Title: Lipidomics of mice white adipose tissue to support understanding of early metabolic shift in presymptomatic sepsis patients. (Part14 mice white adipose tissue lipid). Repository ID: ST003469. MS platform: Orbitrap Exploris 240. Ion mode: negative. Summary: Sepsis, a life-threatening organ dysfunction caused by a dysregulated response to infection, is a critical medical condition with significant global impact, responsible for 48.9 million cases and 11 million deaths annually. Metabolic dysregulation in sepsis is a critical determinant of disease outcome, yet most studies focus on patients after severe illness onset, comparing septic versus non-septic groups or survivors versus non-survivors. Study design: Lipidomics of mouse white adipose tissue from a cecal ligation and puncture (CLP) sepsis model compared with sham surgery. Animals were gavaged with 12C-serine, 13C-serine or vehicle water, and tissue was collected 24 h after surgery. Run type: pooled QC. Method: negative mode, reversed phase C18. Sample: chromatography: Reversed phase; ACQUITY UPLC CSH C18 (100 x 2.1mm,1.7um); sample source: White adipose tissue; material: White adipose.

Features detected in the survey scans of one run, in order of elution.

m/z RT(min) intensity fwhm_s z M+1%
808.114 3.13 3.7e5 3 1 66
632.078 3.13 3.6e5 3 - -
781.094 3.13 3.5e5 4 - -
890.039 3.13 3.4e5 3 - -
701.074 3.14 7.9e5 4 1 58
717.105 3.15 3.5e6 5 1 65
447.063 3.15 8.2e5 10 1 45
808.572 3.16 8.7e5 5 - -
772.453 3.16 5.3e5 3 - -
445.275 3.16 4.0e5 6 - -
648.156 3.16 3.6e5 5 - -
339.857 3.16 3.6e5 6 - -
731.066 3.17 3.3e6 5 - -
339.200 3.17 2.7e6 5 1 19
732.066 3.17 2.6e6 5 1 75
281.249 3.17 2.3e6 4 1 22
421.226 3.17 2.3e6 5 1 23
393.278 3.17 2.1e6 4 1 24
297.153 3.17 2.0e6 5 1 16
843.489 3.17 1.7e6 3 1 33
265.148 3.17 1.3e6 4 1 15
791.582 3.17 1.2e6 3 1 43
821.116 3.17 1.1e6 4 1 78
841.489 3.17 1.0e6 3 1 83
840.488 3.17 9.9e5 3 - -
291.200 3.17 7.5e5 5 1 23
837.489 3.17 6.9e5 3 1 35
293.179 3.17 6.8e5 4 - -
429.179 3.17 6.2e5 5 1 23
576.108 3.17 5.9e5 4 1 41
309.174 3.17 5.3e5 5 - -
803.104 3.17 5.3e5 5 1 80
403.306 3.17 4.7e5 4 - -
323.885 3.17 4.6e5 5 - -
242.943 3.17 4.1e5 7 - -
353.200 3.17 3.8e5 5 - -
639.556 3.17 3.7e5 3 - -
1470.179 3.17 3.6e5 3 1 87
1081.905 3.17 3.3e5 3 - -
288.936 3.17 3.1e5 7 - -
473.270 3.18 2.0e6 6 1 31
502.223 3.18 1.0e6 5 1 32
277.184 3.18 1.0e6 5 1 20
320.886 3.18 1.0e6 7 - -
304.914 3.18 9.8e5 27 - -
625.166 3.18 8.6e5 5 1 63
305.216 3.18 6.3e5 3 - -
427.178 3.18 5.4e5 5 - -
337.205 3.18 3.8e5 5 - -
301.023 3.18 3.8e5 5 - -
625.125 3.18 3.6e5 4 - -
709.077 3.18 3.6e5 3 - -
557.136 3.18 3.1e5 4 - -
299.026 3.20 2.7e6 6 - -
371.066 3.20 2.5e6 6 1 32
581.047 3.20 8.3e5 5 1 42
417.071 3.20 4.6e5 4 - -
417.150 3.20 3.9e5 5 - -
570.211 3.20 3.9e5 6 1 38
707.076 3.20 3.4e5 7 - -
472.176 3.20 3.4e5 5 - -
489.110 3.20 3.2e5 5 - -
519.104 3.21 1.2e6 4 1 53
669.120 3.21 9.6e5 5 1 64
777.072 3.21 8.1e5 3 1 66
881.083 3.21 6.1e5 3 1 80
492.195 3.21 6.0e5 6 - -
300.026 3.21 5.8e5 5 - -
225.008 3.21 4.4e5 11 - -
849.467 3.21 3.9e5 5 - -
482.165 3.22 1.1e6 3 1 33
357.013 3.22 6.6e5 3 1 28
579.070 3.22 5.0e5 3 1 51
785.093 3.23 7.3e5 3 1 71
632.078 3.23 3.6e5 5 - -
518.142 3.23 3.6e5 3 - -
565.109 3.23 3.2e5 3 - -
665.137 3.24 1.7e6 3 - -
748.023 3.25 8.6e5 3 - -
684.057 3.25 7.2e5 7 - -
449.044 3.25 7.1e5 5 - -
232.764 3.25 4.2e5 3 - -
1200.191 3.26 1.9e6 4 1 120
589.069 3.26 1.7e6 3 1 38
699.107 3.26 7.6e5 4 - -
539.093 3.26 6.1e5 3 - -
639.128 3.26 5.5e5 3 - -
255.770 3.26 4.4e5 5 - -
253.773 3.26 3.6e5 6 - -
203.087 3.27 3.2e6 4 - -
735.996 3.27 1.9e6 3 1 62
1276.186 3.27 1.3e6 3 1 92
203.074 3.27 1.2e6 5 - -
635.060 3.27 1.1e6 5 1 66
638.058 3.27 6.2e5 4 - -
636.130 3.27 4.0e5 3 - -
507.121 3.28 2.3e6 20 - -
598.130 3.28 1.6e6 6 1 53
575.107 3.28 1.2e6 5 1 33
607.137 3.28 1.0e6 6 1 60
201.071 3.28 8.7e5 5 - -
720.011 3.28 8.4e5 4 1 64
780.991 3.28 6.1e5 5 - -
509.119 3.28 6.1e5 23 - -
227.492 3.28 4.7e5 5 - -
658.004 3.28 4.6e5 5 - -
419.051 3.28 4.2e5 3 - -
623.109 3.28 3.9e5 5 - -
513.071 3.28 3.8e5 3 - -
663.995 3.29 1.6e6 5 1 29
625.030 3.29 1.5e6 5 1 55
668.033 3.29 9.4e5 5 1 36
783.989 3.29 7.1e5 5 1 79
829.134 3.29 7.0e5 3 1 76
697.047 3.29 6.2e5 5 - -
770.962 3.29 4.9e5 3 - -
629.027 3.29 3.7e5 3 - -
595.100 3.30 3.1e6 3 1 44
678.061 3.30 8.7e5 5 - -
848.058 3.30 7.3e5 6 1 85
858.089 3.30 6.4e5 5 - -
749.043 3.30 4.2e5 8 1 57
225.008 3.30 3.7e5 5 - -
655.068 3.31 1.4e6 4 1 58
649.131 3.31 1.2e6 3 - -
1198.206 3.31 6.5e5 5 1 110
861.085 3.31 5.5e5 3 - -
745.117 3.33 3.0e6 5 1 64
744.047 3.33 2.9e6 7 1 59
736.016 3.33 1.2e6 5 1 54
735.019 3.33 6.7e5 6 - -
881.013 3.33 4.1e5 2 - -
882.009 3.33 3.9e5 3 1 65
754.076 3.34 2.0e6 7 1 68
206.973 3.34 1.8e6 9 - -
956.009 3.34 8.7e5 5 1 65
859.089 3.34 4.5e5 6 - -
669.120 3.34 4.4e5 3 - -
210.950 3.34 4.1e5 9 - -
729.085 3.34 3.5e5 3 - -
803.105 3.35 2.1e6 3 1 75
935.108 3.35 1.1e6 5 1 72
757.075 3.35 8.7e5 4 1 41
937.092 3.35 8.4e5 4 1 74
966.038 3.35 6.5e5 3 1 73
777.070 3.35 4.5e5 3 - -
778.072 3.35 4.1e5 3 1 75
947.978 3.35 3.8e5 4 1 59
523.060 3.36 5.8e5 3 - -
884.113 3.36 5.3e5 3 1 86
867.121 3.36 4.5e5 3 - -
857.093 3.36 4.0e5 4 - -
785.092 3.37 2.8e6 4 1 67
787.069 3.37 2.6e6 3 1 73
805.992 3.37 2.0e6 3 1 60
795.964 3.37 1.3e6 3 1 66
707.076 3.37 1.1e6 3 - -
709.072 3.37 9.7e5 3 1 39
816.021 3.37 9.5e5 4 1 66
734.097 3.37 8.6e5 3 1 60
708.077 3.37 8.3e5 3 - -
1396.117 3.37 6.3e5 2 1 105
833.073 3.37 6.2e5 3 1 84
697.108 3.37 5.2e5 4 1 52
1326.196 3.37 4.7e5 3 1 92
1325.194 3.37 3.5e5 3 - -
249.978 3.38 3.2e5 9 - -
1336.158 3.39 4.6e5 4 1 107
320.886 3.39 3.6e5 9 - -
805.175 3.41 4.9e5 3 1 51
650.065 3.42 9.8e5 3 1 50
621.111 3.43 3.2e6 3 1 43
734.019 3.43 1.4e6 3 - -
640.036 3.43 1.4e6 3 1 56
630.007 3.43 8.1e5 3 1 47
1202.186 3.43 3.4e5 3 - -
645.130 3.45 5.6e5 3 - -
1170.197 3.45 3.5e5 3 1 105
699.049 3.45 3.3e5 3 - -
297.047 3.46 2.7e6 4 1 20
373.045 3.46 1.1e6 4 - -
769.030 3.46 3.8e5 8 - -
814.014 3.46 3.4e5 3 - -
203.087 3.47 2.4e6 3 - -
1275.198 3.47 1.5e6 5 - -
201.071 3.47 5.1e5 3 - -
495.048 3.47 4.2e5 5 - -
825.041 3.47 4.0e5 5 1 80
849.958 3.47 3.8e5 4 - -
702.104 3.47 3.4e5 5 - -
856.988 3.47 3.2e5 5 - -
779.045 3.47 3.1e5 5 - -
639.127 3.48 3.0e6 4 1 62
1223.272 3.48 2.9e6 4 1 93
743.139 3.48 2.8e6 4 1 75
1115.211 3.48 2.8e6 3 1 90
1207.260 3.48 2.7e6 3 1 55
589.070 3.48 2.1e6 4 - -
1205.260 3.48 1.9e6 4 1 108
449.042 3.48 1.8e6 4 1 29
590.070 3.48 1.4e6 3 1 55
701.027 3.48 1.4e6 5 1 72
711.059 3.48 9.1e5 3 1 48
808.156 3.48 8.6e5 3 1 68
807.154 3.48 7.7e5 3 - -
761.148 3.48 7.6e5 4 1 47
203.074 3.48 7.6e5 4 - -
1025.159 3.48 7.3e5 3 1 83
539.093 3.48 6.8e5 4 - -
1248.231 3.48 6.5e5 3 1 78
696.148 3.48 6.1e5 3 1 66
491.090 3.48 5.7e5 5 - -
721.101 3.48 5.3e5 3 - -
705.024 3.48 5.0e5 5 - -
789.143 3.48 4.9e5 3 - -
677.093 3.48 4.9e5 4 - -
858.986 3.48 4.6e5 5 1 80
1098.200 3.48 4.3e5 3 - -
715.055 3.48 4.2e5 4 - -
651.039 3.48 4.1e5 4 - -
540.094 3.48 3.9e5 3 - -
1189.245 3.48 3.7e5 3 1 89
1247.227 3.48 3.5e5 4 - -
652.041 3.48 3.5e5 3 - -
807.037 3.48 3.4e5 4 1 76
560.372 3.48 3.4e5 4 - -
685.133 3.48 3.2e5 5 - -
709.030 3.48 3.1e5 5 - -
595.097 3.49 2.6e6 4 1 44
641.103 3.49 2.0e6 4 1 59
1274.197 3.49 1.2e6 5 - -
683.134 3.49 7.1e5 5 - -
1261.150 3.49 5.8e5 3 1 65
714.056 3.49 5.4e5 4 - -
770.106 3.49 4.9e5 6 - -
771.108 3.49 4.5e5 6 1 50
824.040 3.49 3.9e5 6 - -
796.009 3.49 3.3e5 5 - -
744.036 3.50 7.5e5 3 - -
699.105 3.50 4.7e5 7 1 66
670.118 3.50 4.2e5 7 - -
759.006 3.50 3.2e5 5 - -
754.066 3.51 6.9e5 3 - -
626.271 3.51 3.8e5 3 - -
669.120 3.52 5.8e5 3 - -
579.070 3.52 5.5e5 3 - -
580.070 3.52 3.8e5 3 - -
1336.153 3.53 1.1e6 3 1 112
1283.240 3.53 7.5e5 3 1 120
804.014 3.53 3.7e5 3 1 67
235.926 3.53 3.1e5 25 - -
770.016 3.54 2.8e6 3 1 72
734.096 3.54 1.8e6 3 1 66
1344.207 3.54 1.7e6 3 1 104
731.064 3.54 1.7e6 5 - -
732.065 3.54 1.3e6 5 1 71
1396.118 3.54 1.2e6 3 1 128
1343.207 3.54 1.2e6 3 - -
799.959 3.54 8.6e5 3 1 42
805.992 3.54 5.1e5 3 1 64
795.964 3.55 1.5e6 5 1 71
822.116 3.55 5.2e5 7 - -
761.075 3.55 3.4e5 3 - -
910.003 3.57 7.1e5 5 1 84
891.079 3.57 4.9e5 5 1 81
489.111 3.58 1.5e6 3 1 44
920.032 3.58 6.4e5 5 1 66
695.130 3.58 6.2e5 4 1 50
710.031 3.59 1.9e6 4 1 57
714.055 3.59 1.0e6 4 1 58
724.083 3.59 7.2e5 4 1 59
734.019 3.59 7.0e5 10 1 58
823.114 3.59 5.6e5 6 1 43
803.105 3.59 4.0e5 6 - -
703.993 3.59 4.0e5 4 1 34
804.105 3.59 3.4e5 6 1 77
700.002 3.60 3.1e6 4 1 50
689.974 3.60 1.8e6 4 1 44
744.047 3.60 1.7e6 8 1 59
754.076 3.60 1.1e6 5 - -
693.969 3.60 5.8e5 4 1 46
653.081 3.60 5.5e5 3 - -
935.107 3.60 5.0e5 7 1 76
727.122 3.61 7.5e5 8 - -
773.106 3.61 6.3e5 4 1 52
792.031 3.61 3.3e5 4 1 61
954.030 3.61 3.2e5 5 1 66
782.002 3.61 3.2e5 4 1 62
640.036 3.63 2.2e6 7 1 51
650.065 3.63 1.4e6 3 1 47
630.007 3.63 1.2e6 6 1 51
654.085 3.63 3.6e5 7 - -
634.002 3.64 3.9e5 6 1 41
670.028 3.64 3.1e5 12 - -
221.025 3.64 3.1e5 12 - -
804.013 3.66 1.0e6 5 1 65
814.036 3.66 6.8e5 24 1 57
256.955 3.66 3.9e5 12 - -
793.985 3.66 3.1e5 5 1 67
206.973 3.69 2.1e6 12 - -
210.950 3.69 4.2e5 12 - -
831.096 3.72 1.0e6 3 1 46
579.070 3.73 1.2e6 3 - -
521.081 3.74 3.5e6 5 1 49
746.166 3.74 1.3e6 8 1 61
611.132 3.74 1.2e6 8 - -
823.063 3.74 8.8e5 19 - -
505.052 3.74 8.2e5 6 - -
299.027 3.74 6.0e5 7 - -
203.087 3.75 3.5e6 5 - -
731.067 3.75 3.4e6 3 1 66
821.116 3.75 1.1e6 5 - -
813.032 3.75 1.1e6 20 - -
773.068 3.75 9.6e5 8 1 79
1463.234 3.75 8.2e5 6 - -
881.081 3.75 7.0e5 7 1 82
859.057 3.75 7.0e5 5 - -
325.184 3.75 6.8e5 7 - -
870.046 3.75 6.2e5 15 - -
896.081 3.75 4.6e5 10 - -
371.065 3.75 4.2e5 8 - -
783.096 3.76 2.8e6 6 1 68
754.178 3.76 2.5e6 5 - -
507.121 3.76 2.5e6 6 1 44
709.169 3.76 1.9e6 5 - -
433.102 3.76 1.8e6 4 1 32
710.170 3.76 1.6e6 5 1 54
391.091 3.76 1.5e6 5 - -
822.116 3.76 1.0e6 5 1 78
201.071 3.76 8.9e5 5 - -
320.885 3.76 8.4e5 5 - -
431.104 3.76 8.1e5 6 - -
315.057 3.76 7.7e5 6 - -
825.062 3.76 6.7e5 6 - -
299.043 3.77 3.2e6 4 - -
317.072 3.77 1.8e6 4 - -
827.062 3.77 1.6e6 4 - -
203.074 3.77 1.3e6 5 - -
854.058 3.77 1.1e6 4 1 86
655.068 3.77 1.0e6 6 - -
829.057 3.77 9.0e5 5 - -
359.083 3.77 8.5e5 5 - -
748.167 3.77 8.4e5 6 - -
826.062 3.77 7.4e5 4 - -
763.157 3.77 6.9e5 6 1 78
243.053 3.77 6.8e5 5 - -
831.057 3.77 6.2e5 4 - -
846.011 3.77 5.2e5 17 - -
374.045 3.77 4.6e5 7 - -
445.084 3.78 2.7e6 6 1 37
745.118 3.78 2.6e6 5 1 53
1462.235 3.78 1.7e6 6 - -
773.184 3.78 6.5e5 5 1 79
613.131 3.78 6.4e5 6 - -
612.133 3.78 5.7e5 7 - -
933.026 3.78 5.5e5 3 - -
1418.266 3.78 5.0e5 6 1 82
776.065 3.79 3.9e5 8 - -
565.109 3.80 1.2e6 4 - -
373.045 3.80 9.7e5 7 - -
566.110 3.81 8.7e5 4 1 50
443.247 3.81 6.3e5 4 - -
717.125 3.83 1.2e6 5 - -
645.130 3.83 8.4e5 4 - -
647.129 3.83 6.4e5 3 1 49
646.130 3.84 5.7e5 3 - -
878.077 3.84 3.6e5 10 1 74
754.076 3.85 1.2e6 5 1 56
1346.244 3.85 5.0e5 4 1 109
868.048 3.85 5.0e5 17 - -
731.066 3.88 9.0e5 4 1 63
505.051 3.89 1.5e6 5 1 53
641.107 3.89 1.0e6 4 1 56
667.141 3.89 8.0e5 5 1 67
721.127 3.90 1.9e6 3 1 53
748.146 3.90 1.7e6 4 1 65
685.151 3.90 1.0e6 4 1 64
821.116 3.90 6.3e5 5 1 82
782.072 3.90 4.3e5 4 - -
711.147 3.90 3.4e5 4 1 47
804.014 3.92 6.1e5 6 1 68
793.985 3.92 3.3e5 5 1 72
705.097 3.97 3.6e5 8 - -
707.095 3.97 3.3e5 9 - -
831.093 3.98 1.9e6 5 1 63
783.114 3.98 9.9e5 5 1 65
719.117 3.98 8.2e5 5 1 32
850.018 3.98 8.1e5 4 1 58
841.987 3.98 7.1e5 4 1 49
839.990 3.98 6.4e5 4 1 68
860.049 3.98 3.5e5 3 1 55
746.046 4.00 9.1e5 5 - -
745.048 4.00 7.4e5 6 - -
734.018 4.00 4.6e5 7 1 75
580.181 4.01 3.2e5 4 1 49
860.064 4.02 4.7e5 4 1 82
797.126 4.03 5.8e5 5 1 75
875.143 4.03 5.0e5 5 1 73
579.070 4.03 4.4e5 8 - -
850.038 4.03 3.1e5 4 - -
